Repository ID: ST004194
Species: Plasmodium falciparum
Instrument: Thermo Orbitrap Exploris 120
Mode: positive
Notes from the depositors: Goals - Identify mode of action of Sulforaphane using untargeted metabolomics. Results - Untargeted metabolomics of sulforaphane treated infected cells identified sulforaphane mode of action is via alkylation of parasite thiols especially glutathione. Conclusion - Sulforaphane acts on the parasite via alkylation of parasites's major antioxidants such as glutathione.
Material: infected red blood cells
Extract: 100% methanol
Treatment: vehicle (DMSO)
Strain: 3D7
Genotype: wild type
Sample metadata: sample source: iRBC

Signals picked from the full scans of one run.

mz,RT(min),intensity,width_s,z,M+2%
227.168,13.75,3.7e5,12,-,-
800.298,13.76,1.0e6,5,-,-
900.394,13.76,6.4e5,4,-,-
758.222,13.76,5.6e5,16,-,-
395.215,13.78,1.9e6,18,-,-
471.374,13.78,1.2e6,136,-,-
823.334,13.78,1.1e6,9,-,-
453.327,13.78,8.3e5,74,-,-
800.549,13.78,7.4e5,19,-,-
606.085,13.78,4.8e5,7,-,-
847.549,13.79,1.3e6,20,-,-
341.764,13.79,1.2e6,67,-,-
823.193,13.79,7.9e5,12,-,-
824.047,13.79,7.7e5,9,-,-
929.211,13.79,7.4e5,8,-,-
453.360,13.79,6.1e5,53,-,-
847.371,13.79,3.9e5,7,-,-
627.433,13.79,3.6e5,37,-,-
156.077,13.81,2.1e6,14,-,-
900.271,13.81,6.4e5,7,-,-
340.246,13.81,5.6e5,46,-,-
122.081,13.81,3.5e5,12,-,-
337.172,13.82,1.3e6,12,-,-
272.233,13.82,8.1e5,46,-,-
823.274,13.82,4.8e5,6,-,-
900.330,13.84,1.7e6,5,-,-
800.437,13.84,1.2e6,7,-,-
340.271,13.84,5.3e5,27,-,-
418.291,13.86,1.6e6,27,-,-
778.518,13.86,1.4e6,6,-,-
873.203,13.86,9.0e5,8,-,-
856.269,13.86,7.2e5,7,-,-
475.873,13.86,5.3e5,27,-,-
104.071,13.87,1.1e6,44,-,-
856.069,13.87,1.0e6,18,-,-
244.202,13.87,4.8e5,43,-,-
616.177,13.87,4.6e5,17,-,-
184.073,13.89,1.0e6,16,-,-
778.798,13.89,7.5e5,5,-,-
713.308,13.90,2.6e6,5,3,-
660.133,13.90,6.9e5,5,-,-
288.949,13.90,6.0e5,12,-,-
142.939,13.90,5.5e5,11,-,-
713.143,13.90,5.2e5,7,-,-
697.523,13.90,4.3e5,27,-,-
713.810,13.92,1.5e6,17,-,-
952.633,13.92,6.1e5,10,-,-
262.888,13.92,5.9e5,8,-,-
116.071,13.92,2.9e5,5,-,-
714.393,13.93,1.9e6,15,-,-
659.748,13.93,1.2e6,18,-,-
769.152,13.93,1.1e6,5,-,-
705.223,13.93,1.1e6,22,-,-
308.091,13.93,1.0e6,15,-,-
453.365,13.93,8.5e5,84,-,-
855.868,13.93,8.1e5,25,-,-
952.857,13.93,8.1e5,12,-,-
697.542,13.93,7.1e5,44,-,-
709.888,13.93,5.2e5,21,-,-
227.183,13.93,3.8e5,20,-,-
349.265,13.95,1.5e6,48,-,-
780.065,13.95,1.3e6,8,-,-
705.139,13.95,1.2e6,11,-,-
659.671,13.95,1.0e6,20,-,-
778.700,13.95,9.3e5,12,-,-
266.967,13.95,9.1e5,27,-,-
857.771,13.95,8.2e5,25,-,-
660.057,13.95,6.9e5,12,-,-
711.056,13.95,4.3e5,7,-,-
779.337,13.96,2.9e6,13,-,-
778.427,13.96,1.8e6,16,-,-
613.417,13.96,1.7e6,127,-,-
857.169,13.96,1.1e6,17,2,-
659.594,13.96,7.4e5,7,-,-
285.743,13.96,7.2e5,60,-,-
857.069,13.96,6.7e5,9,-,-
453.370,13.96,3.3e5,10,-,-
75.502,13.98,3.0e6,100,-,-
778.245,13.98,2.7e6,17,-,-
778.154,13.98,2.2e6,6,-,-
715.061,13.98,1.9e6,20,-,-
432.307,13.98,1.6e6,48,-,-
696.539,13.98,1.4e6,58,-,-
75.613,13.98,1.1e6,99,-,-
855.968,13.98,1.0e6,5,-,-
471.354,13.98,1.0e6,45,-,-
462.349,13.98,8.7e5,39,-,-
768.970,13.98,7.6e5,6,-,-
600.405,13.98,6.3e5,37,-,-
800.293,13.98,4.9e5,10,-,-
162.149,13.98,4.9e5,104,-,-
710.054,13.98,4.3e5,11,-,-
542.428,13.98,4.0e5,17,-,-
348.257,13.98,3.9e5,29,-,-
779.792,13.99,2.9e6,21,-,-
713.225,13.99,1.2e6,13,-,-
705.391,13.99,1.0e6,11,-,-
715.228,13.99,9.6e5,16,-,-
704.973,13.99,9.0e5,15,-,-
857.872,13.99,7.9e5,18,-,-
